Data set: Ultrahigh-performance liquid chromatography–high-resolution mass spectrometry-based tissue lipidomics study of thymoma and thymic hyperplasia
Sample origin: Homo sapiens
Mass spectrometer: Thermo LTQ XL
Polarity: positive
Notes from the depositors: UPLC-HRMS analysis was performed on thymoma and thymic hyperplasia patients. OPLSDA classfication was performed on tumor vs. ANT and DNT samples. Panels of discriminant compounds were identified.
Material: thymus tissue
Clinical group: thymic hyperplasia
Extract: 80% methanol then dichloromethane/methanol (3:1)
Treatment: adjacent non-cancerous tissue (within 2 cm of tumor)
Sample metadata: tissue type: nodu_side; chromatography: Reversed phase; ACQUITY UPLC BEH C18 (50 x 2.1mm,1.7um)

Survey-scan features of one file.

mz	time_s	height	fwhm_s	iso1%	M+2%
144.081	320	1.5e3	10	-	-
384.401	322	2.7e3	56	-	-
430.396	322	2.5e3	27	-	-
384.300	322	1.6e3	19	-	-
310.310	322	1.6e3	12	-	-
151.097	323	2.6e3	25	-	-
127.086	323	1.7e3	18	-	-
185.173	323	1.6e3	21	-	-
198.148	323	1.6e3	8	-	-
860.896	323	1.4e3	9	-	-
429.387	324	4.6e3	11	-	-
429.366	324	3.0e3	7	-	-
428.394	324	2.3e3	5	-	-
127.123	324	1.9e3	19	-	-
330.264	324	1.9e3	36	-	-
144.065	324	1.7e3	14	-	-
101.107	324	1.5e3	8	-	-
197.027	324	1.5e3	9	-	-
287.074	325	2.9e3	39	-	-
385.341	326	3.7e3	20	-	-
548.407	326	1.8e3	13	-	-
516.429	327	2.4e3	7	-	-
198.124	327	2.2e3	110	-	-
198.144	327	1.7e3	27	-	-
471.451	327	1.7e3	21	-	-
432.413	327	1.6e3	9	-	-
139.058	327	1.5e3	24	-	-
209.154	328	4.0e3	5	-	-
115.086	328	2.8e3	7	-	-
198.223	329	6.4e3	7	-	-
190.106	329	2.1e3	35	-	-
339.329	329	1.9e3	10	-	-
272.259	329	1.8e3	26	-	-
384.314	329	1.7e3	10	-	-
258.170	329	1.4e3	13	-	-
211.092	329	1.4e3	8	-	-
200.091	330	4.8e3	53	-	-
110.008	330	1.9e3	17	-	-
101.071	330	1.4e3	10	-	-
318.943	331	2.2e3	14	-	-
